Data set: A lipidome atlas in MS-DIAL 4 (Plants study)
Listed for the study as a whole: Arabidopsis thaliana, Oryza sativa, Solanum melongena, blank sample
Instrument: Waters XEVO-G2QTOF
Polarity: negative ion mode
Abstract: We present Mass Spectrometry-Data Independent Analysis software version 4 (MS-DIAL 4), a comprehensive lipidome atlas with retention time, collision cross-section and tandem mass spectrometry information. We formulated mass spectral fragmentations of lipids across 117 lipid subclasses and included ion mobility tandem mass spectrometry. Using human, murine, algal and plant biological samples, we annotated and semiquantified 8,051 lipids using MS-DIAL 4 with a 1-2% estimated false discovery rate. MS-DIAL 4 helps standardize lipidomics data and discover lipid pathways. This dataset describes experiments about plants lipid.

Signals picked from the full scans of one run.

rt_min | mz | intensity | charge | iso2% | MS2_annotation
4.86 | 924.6865 | 3.5e3 | 1 | 62 |
4.86 | 900.6757 | 2.3e3 | 1 | - |
4.86 | 954.6514 | 2.2e3 | 1 | - |
4.86 | 928.6552 | 2.2e3 | - | - |
4.86 | 998.6400 | 9.6e2 | - | - |
4.90 | 471.3848 | 1.4e4 | 1 | 6 |
4.90 | 903.6542 | 1.0e4 | 1 | 20 |
4.90 | 876.6368 | 8.7e3 | - | - |
4.90 | 840.6583 | 4.7e3 | 1 | 21 |
4.90 | 997.5240 | 2.3e3 | 1 | 39 |
4.90 | 938.6244 | 1.6e3 | - | - |
4.95 | 507.4434 | 4.6e3 | - | - |
4.95 | 776.6163 | 2.6e3 | 1 | - |
4.95 | 759.6024 | 7.5e2 | - | - |
4.96 | 758.6048 | 9.3e2 | - | - |
4.97 | 935.5199 | 9.9e3 | 1 | 45 |
4.98 | 158.9755 | 3.1e3 | - | - |
4.98 | 450.3518 | 1.5e3 | - | - |
4.98 | 1050.4954 | 1.1e3 | 1 | - |
4.98 | 1049.4961 | 1.1e3 | - | - |
5.00 | 870.6681 | 1.4e3 | 1 | - |
5.01 | 974.7126 | 1.1e3 | - | - |
5.01 | 767.5586 | 7.9e2 | - | - |
5.01 | 842.5989 | 7.7e2 | - | - |
5.01 | 197.8096 | 7.1e2 | - | - |
5.02 | 788.6204 | 1.4e3 | 1 | - |
5.03 | 996.7151 | 1.1e3 | 1 | 36 |
5.03 | 633.3836 | 8.0e2 | - | - |
5.04 | 531.4435 | 8.3e3 | 1 | 8 |
5.04 | 951.5229 | 7.1e2 | - | - |
5.05 | 461.4009 | 3.9e3 | 1 | - |
5.05 | 691.4297 | 2.1e3 | 1 | - |
5.05 | 808.5877 | 1.4e3 | 1 | 25 |
5.05 | 489.4710 | 1.2e3 | - | - |
5.06 | 594.4398 | 9.8e2 | - | - |
5.07 | 770.5728 | 6.5e3 | 1 | - |
5.07 | 875.6679 | 1.7e3 | - | - |
5.09 | 953.5276 | 3.0e3 | - | - |
5.09 | 100.9334 | 2.8e3 | - | - |
5.09 | 1014.6553 | 1.2e3 | - | - |
5.09 | 1066.5926 | 8.3e2 | 1 | 69 |
5.10 | 874.6634 | 3.0e3 | - | - |
5.10 | 865.6399 | 7.8e2 | - | - |
5.10 | 988.6340 | 7.0e2 | - | - |
5.10 | 900.6783 | 4.1e3 | 1 | 24 |
5.10 | 954.5354 | 2.3e3 | - | - |
5.10 | 760.6234 | 1.5e3 | 1 | - |
5.10 | 917.6675 | 1.3e3 | 1 | 21 |
5.10 | 803.6018 | 9.3e2 | - | - |
5.10 | 972.5345 | 8.0e2 | - | - |
5.10 | 866.6186 | 7.6e2 | - | - |
5.10 | 890.6521 | 2.1e3 | - | - |
5.11 | 891.6538 | 2.0e3 | 1 | 34 |
5.11 | 956.5384 | 7.2e2 | - | - |
5.12 | 109.0406 | 2.0e3 | - | - |
5.12 | 503.4100 | 7.2e2 | - | - |
5.13 | 969.5255 | 4.3e3 | 1 | - |
5.13 | 803.6202 | 8.0e2 | 1 | - |
5.14 | 844.6486 | 7.2e2 | - | - |
5.16 | 533.4590 | 1.6e4 | 1 | 6 |
5.16 | 693.4416 | 5.0e3 | 1 | 21 |
5.16 | 596.4573 | 2.5e3 | 1 | - |
5.16 | 569.4358 | 9.4e2 | - | - |
5.16 | 860.6404 | 8.7e2 | 1 | - |
5.17 | 971.5284 | 2.1e3 | 1 | - |
5.17 | 870.6778 | 1.5e3 | - | - |
5.17 | 1023.6810 | 1.3e3 | 1 | 27 |
5.19 | 870.6675 | 2.0e3 | 1 | - |
5.19 | 255.8220 | 8.0e2 | - | - |
5.19 | 883.5419 | 2.6e3 | 1 | 23 |
5.19 | 802.6328 | 1.0e3 | - | - |
5.21 | 803.6365 | 1.0e3 | - | - |
5.21 | 1005.5279 | 9.8e2 | - | - |
5.22 | 1054.5200 | 2.8e3 | - | - |
5.22 | 976.5668 | 2.7e3 | 1 | - |
5.22 | 257.8212 | 7.9e2 | - | - |
5.24 | 1287.9313 | 6.6e3 | 1 | 74 |
5.24 | 395.3895 | 3.5e3 | - | - |
5.24 | 990.5172 | 1.7e3 | - | - |
5.24 | 981.5386 | 1.3e3 | 1 | 55 |
5.24 | 1081.4090 | 1.1e3 | 1 | 41 |
5.27 | 937.5370 | 7.0e5 | 1 | 41 |
5.27 | 951.5514 | 1.8e4 | 1 | 46 |
5.27 | 938.6911 | 1.2e4 | 1 | - |
5.27 | 937.8852 | 6.1e3 | - | - |
5.27 | 927.5093 | 2.7e3 | 1 | 87 |
5.27 | 989.5040 | 1.7e3 | - | - |
5.27 | 724.6112 | 1.7e3 | 1 | - |
5.29 | 954.5337 | 7.0e3 | 1 | 21 |
5.29 | 1055.5169 | 7.6e2 | 1 | - |
5.29 | 1079.4141 | 7.3e2 | 1 | - |
5.31 | 987.5616 | 1.5e3 | - | - |
5.31 | 1037.4699 | 9.9e2 | 1 | 39 |
5.31 | 1049.5288 | 7.7e2 | - | - |
5.34 | 888.6793 | 1.6e4 | 1 | 18 | C49H94NO12-
5.34 | 1051.5156 | 9.9e3 | 1 | 50 |
5.34 | 914.6957 | 3.5e3 | 1 | 19 |
5.34 | 975.5626 | 2.6e3 | - | - |
5.34 | 988.5704 | 1.7e3 | - | - |
5.34 | 978.5504 | 9.8e2 | 1 | - |
5.34 | 1007.5374 | 9.3e2 | - | - |
5.36 | 1002.6581 | 4.2e3 | 1 | - |
5.36 | 905.6719 | 3.2e3 | 1 | - |
5.36 | 842.6760 | 1.9e3 | 1 | - |
5.36 | 1005.5190 | 1.1e3 | 1 | - |
5.38 | 878.6508 | 3.8e3 | - | - |
5.38 | 880.6458 | 2.3e3 | 1 | 28 |
5.38 | 904.6758 | 9.0e2 | - | - |
5.38 | 931.6835 | 8.3e2 | - | - |
5.38 | 1004.6952 | 7.5e2 | - | - |
5.40 | 786.6363 | 9.6e2 | - | - |
5.41 | 810.6037 | 8.4e2 | 1 | - |
5.42 | 869.6073 | 8.6e2 | - | - |
5.42 | 1000.5541 | 8.6e2 | 1 | - |
5.42 | 997.5575 | 4.6e3 | 1 | - |
5.42 | 547.4751 | 9.4e2 | - | - |
5.43 | 810.6153 | 8.4e2 | - | - |
5.43 | 467.4442 | 7.6e2 | 1 | - |
5.43 | 467.4504 | 7.7e2 | - | - |
5.43 | 499.4171 | 7.6e2 | - | - |
5.43 | 535.4752 | 5.7e3 | 1 | - |
5.43 | 180.8398 | 1.3e3 | - | - |
5.43 | 840.5956 | 1.1e3 | - | - |
5.44 | 870.6199 | 7.9e2 | - | - |
5.44 | 726.6274 | 1.1e3 | 1 | - |
5.45 | 100.9332 | 2.9e3 | - | - |
5.45 | 840.6095 | 1.4e3 | 1 | 33 |
5.45 | 717.6031 | 7.2e2 | - | - |
5.45 | 862.6595 | 1.1e3 | - | - |
5.45 | 743.6169 | 7.9e2 | - | - |
5.45 | 716.5992 | 7.0e2 | - | - |
5.46 | 872.6870 | 1.8e3 | 1 | 21 |
5.46 | 864.6412 | 7.0e2 | - | - |
5.46 | 682.6011 | 1.5e3 | - | - |
5.46 | 795.5913 | 7.3e2 | - | - |
5.47 | 729.6016 | 8.3e2 | 1 | - |
5.48 | 974.7226 | 1.4e3 | 1 | 20 |
5.48 | 712.6101 | 1.3e3 | 1 | - |
5.48 | 683.6076 | 8.8e2 | - | - |
5.49 | 801.5998 | 1.7e3 | 1 | 60 |
5.49 | 796.5812 | 9.7e2 | 1 | - |
5.50 | 811.6257 | 9.5e3 | 1 | 19 |
5.50 | 708.6155 | 1.4e3 | - | - |
5.51 | 765.6211 | 2.5e3 | 1 | - |
5.51 | 826.5938 | 1.0e3 | 1 | - |
5.51 | 822.5925 | 9.5e2 | 1 | - |
5.51 | 828.6125 | 9.4e2 | 1 | - |
5.52 | 1041.6822 | 1.1e3 | 1 | - |
5.52 | 1068.6991 | 9.7e2 | 1 | - |
5.52 | 1000.7305 | 7.0e2 | - | - |
5.53 | 559.4752 | 6.5e3 | 1 | - | C36H63O4-
5.53 | 1051.7085 | 5.2e3 | 1 | 27 |
5.55 | 798.6034 | 8.5e3 | 1 | 15 | PE 40:2, C45H86NO8P [M-H]-
5.55 | 824.6206 | 5.4e3 | 1 | - |
5.55 | 825.6194 | 2.7e3 | - | - |
5.55 | 552.4303 | 2.2e3 | 1 | - |
5.55 | 867.6353 | 1.5e3 | 1 | - |
5.55 | 719.4568 | 1.3e3 | - | - |
5.55 | 928.7062 | 7.1e2 | - | - |
5.57 | 489.4322 | 5.3e4 | 1 | 6 | C32H57O3-
5.57 | 649.4178 | 3.2e3 | 1 | 20 |
5.57 | 902.6950 | 1.9e3 | 1 | - |
5.59 | 937.5360 | 6.7e4 | 1 | 46 |
5.59 | 1051.5122 | 6.2e3 | 1 | 59 |
5.59 | 975.5568 | 2.2e3 | 1 | 63 |
5.59 | 1382.9705 | 1.6e3 | - | - |
5.59 | 952.5466 | 1.3e3 | - | - |
5.59 | 989.5003 | 1.1e3 | 1 | - |
5.59 | 987.5636 | 9.6e2 | 1 | - |
5.59 | 942.5480 | 7.4e2 | - | - |
5.61 | 954.5272 | 3.2e3 | 1 | 58 |
5.61 | 927.5065 | 2.5e3 | 1 | 55 |
5.63 | 531.4427 | 4.6e3 | 1 | - |
5.63 | 691.4239 | 1.7e3 | - | - |
5.63 | 1006.7223 | 1.5e3 | - | - |
5.63 | 1005.7208 | 1.4e3 | - | - |
5.63 | 1005.5258 | 1.3e3 | 1 | - |
5.65 | 557.4596 | 2.2e3 | - | - |
5.68 | 561.4904 | 1.9e4 | 1 | 9 |
5.68 | 721.4723 | 4.7e3 | - | - |
5.70 | 624.4848 | 2.6e3 | - | - |
5.70 | 871.6229 | 2.0e3 | 1 | - |
5.70 | 710.6348 | 9.4e2 | 1 | - |
5.71 | 881.6532 | 1.3e4 | 1 | 18 |
5.71 | 898.6465 | 1.0e3 | 1 | - |
5.73 | 726.6281 | 1.3e4 | 1 | 15 | C43H84NO7-
5.73 | 716.5984 | 6.4e3 | 1 | - |
5.73 | 976.7404 | 1.2e3 | 1 | - |
5.73 | 719.6000 | 1.1e3 | - | - |
5.73 | 779.6004 | 7.5e2 | - | - |
5.73 | 742.6154 | 7.2e2 | - | - |
5.76 | 840.6057 | 6.7e3 | 1 | 22 |
5.76 | 743.6191 | 5.1e3 | 1 | 14 |
5.76 | 680.6225 | 1.3e3 | 1 | - |
5.76 | 752.6437 | 1.3e3 | 1 | - |
5.76 | 770.6463 | 7.8e2 | - | - |
5.76 | 765.6518 | 7.8e2 | - | - |
5.76 | 794.6157 | 7.5e2 | - | - |
5.77 | 824.6207 | 5.5e3 | 1 | 19 |
5.77 | 866.6239 | 7.0e2 | - | - |
5.79 | 812.6213 | 1.6e3 | 1 | - |
5.79 | 565.5243 | 8.1e2 | - | - |
5.80 | 916.7117 | 2.0e4 | 1 | 19 | C51H98NO12-
5.80 | 906.6841 | 7.3e3 | 1 | 48 |
5.80 | 933.7042 | 5.4e3 | 1 | 21 |
5.80 | 1030.6908 | 3.4e3 | 1 | 41 |
5.80 | 968.6719 | 1.7e3 | 1 | - |
5.80 | 1053.7305 | 1.2e3 | 1 | - |
5.80 | 954.7352 | 8.8e2 | 1 | - |
5.80 | 930.7327 | 7.2e2 | - | - |
5.82 | 423.4227 | 1.4e4 | 1 | 6 |
5.82 | 942.7266 | 2.2e3 | 1 | 17 |
5.82 | 959.7231 | 8.3e2 | - | - |
5.82 | 932.7027 | 7.4e2 | - | - |
5.84 | 503.4486 | 5.3e3 | 1 | - |
5.84 | 981.7271 | 1.4e3 | 1 | 43 |
5.86 | 869.6526 | 2.7e3 | - | - |
5.87 | 495.4805 | 1.5e3 | 1 | - |
5.87 | 557.4603 | 1.4e3 | - | - |
5.87 | 545.4572 | 1.2e3 | - | - |
5.88 | 843.6395 | 8.3e2 | - | - |
5.88 | 1007.7322 | 2.0e3 | - | - |
5.89 | 1079.7456 | 4.3e3 | 1 | 25 |
5.89 | 558.4667 | 7.0e2 | - | - |
5.90 | 1008.7386 | 1.3e3 | 1 | - |
5.90 | 1069.7042 | 1.2e3 | 1 | 65 |
5.91 | 842.6187 | 1.1e3 | - | - |
5.92 | 843.6276 | 1.2e3 | 1 | - |
5.92 | 159.9798 | 7.9e2 | - | - |
5.92 | 563.5055 | 2.4e3 | 1 | - |
5.92 | 718.6141 | 1.4e3 | - | - |
5.92 | 847.6212 | 1.2e3 | 1 | 73 |
5.92 | 729.6373 | 1.0e3 | - | - |
5.93 | 857.6537 | 6.3e3 | 1 | 24 |
5.93 | 729.6499 | 9.4e2 | - | - |
5.93 | 890.6830 | 8.9e2 | - | - |
5.94 | 745.6330 | 8.2e2 | - | - |
5.95 | 728.6379 | 2.3e3 | - | - |
5.95 | 900.7175 | 1.8e3 | 1 | 24 |
5.95 | 575.5108 | 1.3e3 | - | - |
5.95 | 527.4504 | 1.2e3 | 1 | - |
5.96 | 158.9754 | 3.1e3 | - | - |
5.96 | 727.6222 | 2.3e3 | - | - |
5.96 | 702.6045 | 1.0e3 | 1 | - |
5.96 | 701.6050 | 9.6e2 | - | - |
5.96 | 730.6203 | 7.6e2 | - | - |
5.97 | 780.6084 | 8.0e2 | - | - |
5.98 | 710.6317 | 6.4e3 | 1 | 15 | C43H84NO6-
5.98 | 736.6469 | 1.0e3 | 1 | - |
5.99 | 700.6018 | 1.9e3 | - | - |
5.99 | 740.6412 | 1.2e3 | 1 | - |
6.00 | 824.6088 | 3.1e3 | 1 | - |
6.00 | 900.6563 | 1.1e3 | - | - |
6.00 | 852.6495 | 8.9e2 | - | - |
6.01 | 883.6680 | 1.2e4 | 1 | 21 |
6.01 | 873.6407 | 1.7e3 | 1 | 65 |
6.02 | 1029.7220 | 1.1e3 | 1 | - |
6.02 | 601.4861 | 8.9e2 | - | - |
6.04 | 826.6334 | 1.4e4 | 1 | 15 | C47H90NO8P [M-H]-
6.04 | 924.5975 | 7.3e2 | - | - |
6.06 | 615.4996 | 3.4e3 | 1 | 11 |
6.06 | 930.7244 | 3.0e3 | 1 | - |
6.06 | 587.5066 | 2.5e3 | 1 | - |
6.06 | 920.6980 | 1.9e3 | 1 | 42 |
6.06 | 835.6162 | 9.9e2 | 1 | - |
6.07 | 845.6528 | 5.9e3 | 1 | - |
6.07 | 543.4815 | 1.5e3 | - | - |
6.09 | 517.4643 | 7.3e4 | 1 | 8 | C34H61O3-
6.09 | 677.4472 | 4.4e3 | 1 | 18 |
6.09 | 983.7343 | 2.1e3 | 1 | - |
6.09 | 765.6206 | 1.1e3 | - | - |
6.09 | 553.4425 | 9.6e2 | - | - |
6.10 | 580.4602 | 3.2e3 | 1 | - |
6.14 | 869.5614 | 2.2e4 | 1 | 21 |
6.14 | 559.4753 | 1.4e4 | 1 | - | C36H63O4-
6.14 | 585.4910 | 5.8e3 | 1 | - |
6.14 | 719.4579 | 8.5e2 | - | - |
6.18 | 1081.7485 | 8.5e2 | - | - |
6.20 | 712.6478 | 1.8e3 | - | - |
6.21 | 589.5217 | 8.0e3 | 1 | 8 |
6.21 | 749.5003 | 1.0e3 | - | - |
6.23 | 851.6372 | 1.3e3 | - | - |
6.24 | 859.6683 | 2.5e4 | 1 | - |
6.24 | 754.6584 | 4.9e3 | 1 | 14 |
6.24 | 744.6283 | 2.0e3 | 1 | - |
6.24 | 764.6147 | 1.3e3 | 1 | - |
6.25 | 862.6791 | 1.2e3 | 1 | - |
6.25 | 724.6527 | 1.1e3 | 1 | - |
6.25 | 877.6636 | 8.2e2 | - | - |
6.25 | 541.4626 | 7.2e2 | - | - |
6.26 | 849.6377 | 3.1e3 | 1 | - |
6.26 | 745.6281 | 1.4e3 | 1 | - |
6.27 | 876.6595 | 1.5e3 | - | - |
6.27 | 852.6462 | 1.1e3 | 1 | - |
6.28 | 868.6354 | 2.5e3 | - | - |
6.28 | 771.6487 | 2.3e3 | 1 | - |
6.29 | 961.7333 | 2.5e3 | - | - |
6.29 | 593.5514 | 1.8e3 | 1 | - |
6.29 | 1058.7187 | 1.0e3 | 1 | 25 |
6.30 | 944.7411 | 7.8e3 | 1 | 18 | C53H102NO12-
6.30 | 934.7155 | 4.5e3 | 1 | 51 |
6.30 | 180.8410 | 1.5e3 | - | - |
6.30 | 959.7384 | 8.7e2 | - | - |
6.31 | 176.8433 | 2.3e3 | - | - |
6.32 | 885.6853 | 2.8e3 | 1 | - |
6.32 | 937.5372 | 2.6e3 | 1 | 41 |
6.32 | 952.5174 | 1.0e3 | 1 | - |
6.32 | 951.5171 | 7.2e2 | - | - |
6.33 | 869.5610 | 6.7e3 | 1 | 25 |
6.35 | 612.2947 | 1.3e3 | 1 | 77 |
6.35 | 1441.9176 | 1.1e3 | - | - |
6.36 | 487.4301 | 1.3e3 | 1 | 40 |
6.36 | 497.4575 | 1.0e3 | - | - |
6.37 | 451.4528 | 1.8e4 | 1 | 7 |
6.37 | 531.4803 | 4.4e3 | 1 | - |
6.37 | 691.4597 | 7.2e2 | - | - |
6.38 | 1057.7647 | 1.2e3 | 1 | - |
6.39 | 573.4916 | 1.5e3 | 1 | - |
6.39 | 599.5039 | 1.4e3 | - | - |
6.39 | 1442.9107 | 8.3e2 | - | - |
6.40 | 197.8079 | 1.6e3 | - | - |
6.41 | 585.4858 | 1.1e3 | - | - |
6.45 | 100.9335 | 3.0e3 | - | - |
6.48 | 555.4786 | 2.1e3 | - | - |
6.48 | 728.6360 | 2.0e3 | 1 | 41 |
6.49 | 738.6632 | 4.8e3 | 1 | 13 |
6.49 | 852.6407 | 2.1e3 | 1 | - |
6.49 | 755.6532 | 1.9e3 | 1 | - |
6.49 | 768.6808 | 1.0e3 | 1 | - |
6.50 | 517.4662 | 8.0e2 | - | - |
6.50 | 556.4832 | 1.1e3 | - | - |
6.50 | 717.5866 | 1.1e3 | - | - |
6.51 | 937.5373 | 1.1e3 | - | - |
6.53 | 854.6638 | 2.6e3 | 1 | 17 |
6.56 | 1443.9319 | 1.4e3 | 1 | - |
6.57 | 617.5154 | 1.0e4 | 1 | 12 |
6.57 | 607.4880 | 1.0e3 | - | - |
6.58 | 571.5093 | 3.9e3 | 1 | 12 |
6.60 | 774.5021 | 7.5e2 | - | - |
6.62 | 613.5211 | 1.0e4 | 1 | 13 | C40H69O4-
6.62 | 581.4663 | 1.1e3 | - | - |
6.63 | 545.4955 | 5.8e4 | 1 | 8 | C36H65O3-
6.63 | 587.5052 | 1.3e4 | 1 | 9 |
6.63 | 705.4785 | 5.2e3 | - | - |
6.63 | 608.4917 | 3.7e3 | 1 | - |
6.63 | 650.4991 | 1.1e3 | 1 | - |
6.63 | 629.5338 | 9.6e2 | - | - |
6.63 | 671.5386 | 8.4e2 | - | - |
6.63 | 707.4756 | 8.1e2 | - | - |
6.63 | 582.4729 | 7.8e2 | - | - |
6.63 | 697.5502 | 7.5e2 | - | - |
6.65 | 587.5087 | 1.0e4 | 1 | 11 |
6.65 | 465.4701 | 2.3e3 | 1 | - |
6.67 | 740.6761 | 1.5e3 | - | - |
6.70 | 887.7016 | 4.3e3 | 1 | - |
6.71 | 617.5521 | 1.9e3 | 1 | - |
6.71 | 877.6713 | 9.8e2 | - | - |
6.74 | 752.6780 | 9.9e2 | 1 | - |
6.75 | 180.8399 | 9.7e2 | - | - |
6.76 | 569.4968 | 1.7e3 | 1 | - |
6.79 | 621.5847 | 1.7e3 | - | - |
6.80 | 848.6054 | 2.1e3 | 1 | - |
6.80 | 1445.9498 | 1.3e3 | - | - |
6.80 | 622.5886 | 7.1e2 | - | - |
6.81 | 1446.9588 | 8.7e2 | - | - |
6.83 | 545.4984 | 1.2e3 | - | - |
6.86 | 627.5358 | 1.6e3 | 1 | - |
6.87 | 937.5237 | 1.1e3 | - | - |
6.87 | 938.5410 | 1.0e3 | - | - |
6.88 | 559.5114 | 3.8e3 | 1 | 7 |
6.89 | 195.8113 | 7.0e2 | - | - |
6.91 | 180.8400 | 1.2e3 | - | - |
6.92 | 525.4900 | 2.1e3 | 1 | - |
6.93 | 479.4841 | 2.4e4 | 1 | 8 |
6.93 | 515.4650 | 1.2e3 | - | - |
6.93 | 197.8084 | 8.6e2 | - | - |
6.94 | 517.4636 | 7.2e2 | - | - |
6.98 | 862.6207 | 1.3e4 | 1 | 25 |
7.02 | 583.5130 | 1.1e3 | 1 | - |
7.03 | 158.9757 | 3.2e3 | - | - |
7.10 | 937.5350 | 9.7e2 | - | - |
7.10 | 801.5370 | 8.5e2 | - | - |
7.11 | 641.5535 | 3.6e3 | 1 | - |
7.13 | 615.5366 | 2.8e3 | 1 | - |
7.13 | 793.6156 | 1.7e3 | 1 | - |
7.13 | 599.5353 | 1.1e3 | - | - |
7.14 | 733.5075 | 1.5e3 | 1 | - |
7.15 | 573.5265 | 1.8e4 | 1 | 9 | C38H69O3-
7.15 | 636.5201 | 1.3e3 | 1 | - |
7.19 | 493.4998 | 4.3e3 | 1 | 7 |
7.21 | 937.5399 | 8.3e2 | 1 | 46 |
7.22 | 795.6297 | 1.7e3 | 1 | 17 |
7.22 | 623.5404 | 9.3e2 | - | - |
7.23 | 785.6012 | 9.6e2 | 1 | - |
7.26 | 597.5289 | 1.0e3 | - | - |
7.28 | 159.9756 | 7.6e2 | - | - |
7.29 | 818.5928 | 9.1e2 | - | - |
7.38 | 937.5391 | 1.6e3 | 1 | - |
7.39 | 791.4983 | 8.5e2 | 1 | - |
7.40 | 533.5301 | 1.1e3 | 1 | - |
